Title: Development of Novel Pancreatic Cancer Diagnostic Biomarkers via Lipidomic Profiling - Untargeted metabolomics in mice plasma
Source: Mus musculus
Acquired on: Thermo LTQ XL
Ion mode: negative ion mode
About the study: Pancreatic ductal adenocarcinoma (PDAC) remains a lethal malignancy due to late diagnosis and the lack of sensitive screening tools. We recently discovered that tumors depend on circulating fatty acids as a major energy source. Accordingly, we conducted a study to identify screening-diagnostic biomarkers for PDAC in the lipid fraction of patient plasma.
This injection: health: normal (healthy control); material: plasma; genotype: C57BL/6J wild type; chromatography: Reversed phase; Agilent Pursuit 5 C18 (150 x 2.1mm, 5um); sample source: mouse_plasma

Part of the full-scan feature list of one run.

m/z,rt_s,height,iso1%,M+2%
283.0,77,1.8e5,-,-
147.0,78,6.6e5,-,-
105.0,78,2.9e5,-,-
296.9,78,2.9e5,-,-
149.0,78,2.1e5,-,-
228.9,79,2.7e5,-,-
230.9,79,1.8e5,-,-
286.9,79,2.0e5,-,-
288.9,79,1.9e5,-,-
218.9,79,1.6e5,-,-
220.9,80,1.4e5,-,-
278.8,80,2.3e5,-,-
276.9,80,1.6e5,-,-
187.0,81,5.1e5,-,-
249.1,81,2.5e6,13,-
114.1,81,2.3e6,-,-
92.9,81,2.2e5,-,-
94.9,82,4.2e5,-,-
268.8,82,4.1e5,-,-
270.8,82,2.7e5,-,-
266.8,82,2.6e5,-,-
150.9,82,2.3e5,-,-
152.9,82,2.2e5,-,-
172.0,82,2.0e5,-,-
210.8,82,1.9e5,-,-
208.8,82,1.4e5,-,-
189.1,82,2.5e5,-,-
223.1,82,2.4e5,-,-
283.1,87,4.7e5,-,-
148.0,87,2.2e5,-,-
217.1,89,6.5e5,-,-
173.1,89,4.6e5,-,-
116.1,89,3.6e5,-,-
338.1,89,3.0e5,-,-
251.1,89,9.1e5,-,-
265.1,95,2.9e6,11,-
231.1,95,1.3e6,13,-
130.1,95,1.0e6,-,-
514.3,95,9.4e5,26,-
164.1,95,9.3e5,-,-
187.1,95,7.9e5,-,-
221.1,95,3.8e5,-,-
188.0,95,2.2e5,-,-
323.1,95,2.2e5,-,-
117.0,95,1.9e5,-,-
299.1,95,1.3e6,16,-
150.9,103,1.4e5,-,-
160.8,103,1.4e6,-,-
162.8,103,1.4e6,-,-
164.8,103,4.5e5,-,-
152.9,103,1.3e5,-,-
420.2,106,1.3e6,22,-
374.2,106,8.3e5,21,-
412.2,106,7.3e5,21,-
410.2,107,2.3e6,21,-
154.9,107,1.5e5,-,-
498.3,107,1.3e5,-,-
235.2,107,1.2e5,-,-
297.2,108,2.7e5,-,-
173.0,113,7.2e4,-,-
158.9,117,1.3e5,-,-
197.8,119,9.8e4,-,-
195.8,119,7.2e4,-,-
233.9,122,2.2e5,-,-
235.9,122,1.4e5,-,-
236.1,122,1.5e5,-,-
293.2,123,9.4e5,19,-
191.1,123,2.0e5,-,-
221.2,123,1.1e5,-,-
390.2,131,7.6e5,22,-
426.2,131,1.9e5,-,-
235.2,133,1.4e5,-,-
219.8,135,3.5e5,-,-
221.8,135,2.3e5,-,-
164.9,136,1.4e5,-,-
105.0,142,3.9e4,-,-
421.2,144,9.0e4,-,-
213.1,147,1.5e5,-,-
132.9,147,4.6e4,-,-
407.3,152,5.0e5,26,-
443.3,152,3.5e5,26,-
297.2,152,3.4e5,-,-
453.3,152,3.4e5,26,-
265.1,152,1.9e5,-,-
169.0,152,1.6e5,-,-
445.3,152,1.1e5,-,-
465.2,152,1.0e5,-,-
475.3,152,8.6e4,-,-
215.0,152,7.8e4,-,-
360.0,152,7.8e4,-,-
313.2,155,1.9e5,-,-
239.1,156,5.3e4,-,-
205.0,158,4.0e4,-,-
103.0,159,1.4e5,-,-
189.0,159,4.3e4,-,-
154.9,159,3.9e4,-,-
233.2,162,2.2e5,-,-
175.0,162,2.0e5,-,-
298.2,162,4.9e4,-,-
105.0,162,4.6e4,-,-
166.9,162,4.0e4,-,-
181.0,165,4.1e4,-,-
239.2,167,3.6e5,-,-
406.2,168,1.8e5,-,-
215.2,168,1.5e5,-,-
239.2,170,5.8e5,15,-
307.2,171,9.4e4,-,-
253.2,172,6.4e4,-,-
311.2,173,1.0e6,17,-
379.2,173,6.7e4,-,-
385.2,176,5.2e4,-,-
189.0,177,3.5e4,-,-
181.0,178,4.7e4,-,-
242.9,178,3.9e4,-,-
377.2,183,1.7e5,-,-
242.2,183,1.5e5,-,-
198.1,183,1.2e5,-,-
293.2,186,2.0e5,-,-
391.3,187,1.1e7,26,3
427.3,187,8.6e5,22,-
214.2,187,4.1e5,-,-
240.2,187,4.0e5,-,-
429.3,187,2.6e5,-,-
325.2,188,1.6e6,19,-
459.3,188,4.6e5,-,-
449.3,188,3.6e5,-,-
253.2,189,3.9e5,-,-
295.2,192,8.8e4,-,-
103.0,192,8.2e4,-,-
241.2,193,6.7e5,16,-
309.2,193,1.2e5,-,-
250.1,195,4.2e5,14,-
437.3,195,1.4e5,-,-
175.0,195,1.6e5,-,-
341.2,195,8.3e4,-,-
339.2,197,1.9e6,20,-
407.2,197,1.3e5,-,-
362.2,197,7.4e4,-,-
181.0,197,4.7e4,-,-
257.2,197,4.5e4,-,-
277.2,201,1.6e5,-,-
256.2,202,1.0e5,-,-
212.2,202,6.1e4,-,-
267.2,202,5.0e5,18,-
297.2,202,1.9e5,-,-
388.3,202,1.0e5,-,-
319.2,203,1.0e5,-,-
417.2,203,8.8e4,-,-
659.3,204,1.0e5,-,-
433.2,205,1.4e5,-,-
211.0,205,7.1e4,-,-
635.3,205,1.4e5,-,-
321.2,206,1.1e6,18,-
611.3,207,1.2e5,-,-
485.3,208,1.5e5,-,-
243.2,210,3.1e5,-,-
113.0,211,2.8e5,-,-
249.0,211,6.4e4,-,-
512.3,213,2.5e5,25,-
473.3,213,5.4e5,30,-
586.3,213,6.2e4,-,-
588.5,214,2.3e5,-,-
587.3,215,1.9e5,-,-
452.3,216,6.7e4,-,-
562.3,216,2.9e5,30,-
257.2,216,7.6e4,-,-
293.2,219,2.0e5,-,-
538.3,220,5.0e5,28,-
613.3,220,9.5e4,-,-
271.2,220,9.5e4,-,-
435.2,221,1.7e5,-,-
613.3,221,1.3e5,-,-
337.2,221,8.1e4,-,-
269.2,222,3.1e5,-,-
327.2,223,1.9e5,-,-
525.3,223,1.3e5,-,-
303.2,225,2.7e5,-,-
504.3,225,1.2e5,-,-
250.1,225,9.3e4,-,-
279.2,225,2.6e5,-,-
476.3,226,4.7e5,26,-
249.1,226,1.8e5,-,-
113.0,226,9.7e4,-,-
612.3,227,6.1e5,32,-
588.3,229,1.3e6,31,6
524.3,229,5.4e5,27,-
528.3,229,1.0e5,-,-
500.3,231,7.1e5,28,-
295.2,231,5.3e5,20,-
564.3,232,3.0e6,30,6
419.2,232,2.9e5,-,-
504.3,232,2.3e5,-,-
115.3,232,8.8e4,-,-
476.3,232,6.3e5,23,-
284.2,232,2.6e5,-,-
240.2,232,1.5e5,-,-
554.3,232,1.0e5,-,-
615.3,233,1.8e5,-,-
415.2,234,1.0e5,-,-
590.3,235,1.9e5,-,-
215.0,235,7.8e4,-,-
542.3,237,9.2e4,-,-
333.2,237,1.3e5,-,-
614.3,237,1.1e5,-,-
113.0,239,1.5e5,-,-
257.2,239,7.2e4,-,-
363.2,239,9.5e4,-,-
327.3,239,6.8e4,-,-
295.2,240,1.7e5,-,-
566.3,241,5.1e5,29,-
590.3,241,2.3e5,-,-
271.2,242,2.7e5,-,-
321.2,243,1.2e5,-,-
250.1,243,8.0e4,-,-
335.2,243,4.9e5,-,-
478.3,244,1.4e5,-,-
540.3,244,5.3e6,27,5
511.3,244,1.1e5,-,-
377.3,245,6.7e5,22,-
480.3,245,4.7e5,23,-
255.2,245,3.2e5,-,-
376.3,245,1.4e5,-,-
452.3,245,1.7e6,22,-
530.3,246,1.5e5,-,-
115.3,246,1.1e5,-,-
433.3,246,1.0e5,-,-
391.2,246,1.0e5,-,-
215.0,248,7.5e4,-,-
297.2,249,3.7e5,-,-
506.3,249,1.6e5,-,-
566.3,250,2.2e6,28,5
478.3,250,6.8e5,26,-
173.0,250,1.8e5,-,-
281.2,250,1.4e5,-,-
556.3,250,9.8e4,-,-
465.3,252,2.7e6,28,4
271.2,253,2.2e6,17,-
339.2,253,3.5e5,-,-
433.3,254,4.1e5,-,-
377.3,254,2.8e5,-,-
347.3,254,2.7e5,-,-
277.2,254,1.8e5,-,-
298.2,254,3.9e5,-,-
493.4,255,1.9e5,-,-
313.3,256,2.5e5,-,-
479.3,256,2.5e5,-,-
436.3,256,1.2e5,-,-
323.3,257,1.1e5,-,-
349.2,257,1.1e5,-,-
447.3,259,1.2e6,27,-
312.3,259,1.2e6,-,-
268.2,259,6.2e5,16,-
297.2,259,5.0e5,-,-
554.3,259,2.1e5,-,-
253.2,261,2.4e5,-,-
363.2,261,1.2e5,-,-
113.0,262,4.3e5,-,-
249.0,262,1.3e5,-,-
493.3,262,1.1e5,-,-
526.3,262,1.1e5,-,-
327.2,263,1.1e6,24,-
395.2,263,1.3e5,-,-
745.6,265,2.1e5,52,-
191.0,265,5.4e5,-,-
669.6,265,3.2e5,40,-
659.5,267,1.8e5,-,-
285.2,268,1.6e5,-,-
303.2,268,6.7e5,-,-
349.3,269,8.5e5,-,-
351.3,269,2.6e5,-,-
359.3,269,1.6e5,-,-
279.2,270,9.4e5,-,-
347.3,270,6.6e5,-,-
363.2,271,4.5e6,23,-
299.3,271,1.4e6,19,-
327.3,271,3.7e5,-,-
313.3,271,3.5e5,-,-
389.2,271,3.3e5,-,-
311.3,272,3.8e5,-,-
461.3,272,3.7e5,-,-
405.3,272,3.5e5,-,-
568.4,272,1.5e6,32,-
326.3,272,2.9e5,-,-
480.3,273,1.8e6,25,-
374.2,273,4.5e5,-,-
283.3,273,2.2e5,-,-
389.3,274,3.6e5,-,-
205.0,275,1.8e5,-,-
173.0,275,1.8e5,-,-
330.2,279,5.2e5,-,-
465.3,279,1.3e5,-,-
329.2,280,2.5e5,-,-
461.3,281,1.9e6,27,-
326.3,281,1.8e6,-,-
299.3,282,6.5e5,18,-
113.0,284,3.1e5,-,-
255.2,285,7.6e5,-,-
377.3,285,6.6e5,-,-
339.2,285,3.9e5,-,-
365.2,286,3.0e5,-,-
340.3,287,7.7e6,21,-
296.3,287,3.9e6,19,-
327.3,287,5.0e5,-,-
475.3,287,1.1e7,30,4
374.2,288,2.5e5,-,-
857.5,289,1.4e6,45,-
342.2,289,2.9e5,-,-
465.3,290,9.6e5,31,-
281.2,290,8.0e5,-,-
833.5,290,5.3e5,-,-
115.3,290,4.8e5,-,-
883.5,291,7.7e5,42,-
145.9,291,4.1e5,-,-
77.2,291,3.4e5,-,-
93.4,291,3.1e5,-,-
539.3,291,2.5e5,-,-
404.3,291,3.3e5,-,-
341.3,292,5.6e5,-,-
355.3,292,4.4e5,-,-
369.3,292,3.9e5,-,-
365.2,292,2.1e5,-,-
191.0,293,6.7e5,-,-
383.4,295,2.9e5,-,-
173.0,295,1.7e5,-,-
405.3,295,1.6e5,-,-
397.4,295,1.2e5,-,-
411.3,298,3.9e5,-,-
391.3,299,1.2e7,26,4
375.3,299,8.1e5,24,-
309.2,299,2.2e5,-,-
377.3,300,2.3e6,24,-
379.3,300,7.4e5,-,-
427.3,300,4.3e5,-,-
489.3,300,6.8e5,30,-
310.3,300,2.5e5,-,-
354.3,301,5.6e5,-,-
402.3,301,2.8e5,-,-
421.3,302,4.0e5,-,-
417.3,304,5.0e5,-,-
145.9,304,2.0e5,-,-
93.4,304,1.5e5,-,-
77.2,306,2.5e5,-,-
115.3,306,1.6e5,-,-
77.2,306,1.4e5,-,-
885.5,307,2.1e6,-,-
465.3,307,4.4e5,32,-
190.6,307,1.3e5,-,-
886.5,309,1.1e6,30,-
146.0,310,3.3e5,-,-
93.4,310,2.5e5,-,-
115.3,311,4.1e5,-,-
77.2,311,2.9e5,-,-
115.3,311,2.4e5,-,-
861.5,311,2.2e5,-,-
106.1,311,1.9e5,-,-
373.6,311,1.5e5,-,-
101.0,311,1.5e5,-,-
489.3,311,1.3e6,30,-
354.3,311,1.0e6,-,-
146.0,311,3.3e5,-,-
93.4,311,2.6e5,-,-
77.2,311,2.0e5,-,-
503.3,316,9.5e6,32,4
368.3,317,6.0e6,25,-
324.3,317,2.6e6,20,-
115.3,317,3.6e5,-,-
77.2,317,2.5e5,-,-
402.3,319,4.7e5,-,-
370.3,319,4.0e5,-,-
505.3,319,3.6e5,-,-
115.3,319,3.0e5,-,-
367.2,321,4.7e5,-,-
431.3,321,2.9e5,-,-
353.3,321,3.4e5,-,-
355.3,321,3.1e5,-,-
393.3,322,3.1e5,-,-
383.4,323,3.2e5,-,-
247.1,323,1.3e5,-,-
313.3,323,1.1e5,-,-
321.3,326,2.0e5,-,-
901.5,326,1.7e5,-,-
397.4,326,2.8e5,-,-
473.3,326,2.1e5,-,-
338.3,326,2.1e5,-,-
369.3,327,4.0e5,-,-
411.4,327,2.4e5,-,-
433.3,327,1.7e5,-,-
386.3,327,2.1e5,-,-
403.3,328,4.6e5,-,-
115.3,328,3.0e5,-,-
77.2,328,2.2e5,-,-
173.0,328,1.7e5,-,-
368.3,329,6.2e5,-,-
459.3,329,2.3e5,-,-
503.3,329,7.4e5,31,-
455.3,330,4.4e5,-,-
337.3,330,2.2e5,-,-
419.3,330,1.5e7,27,4
324.3,330,2.3e5,-,-
441.3,330,1.6e5,-,-
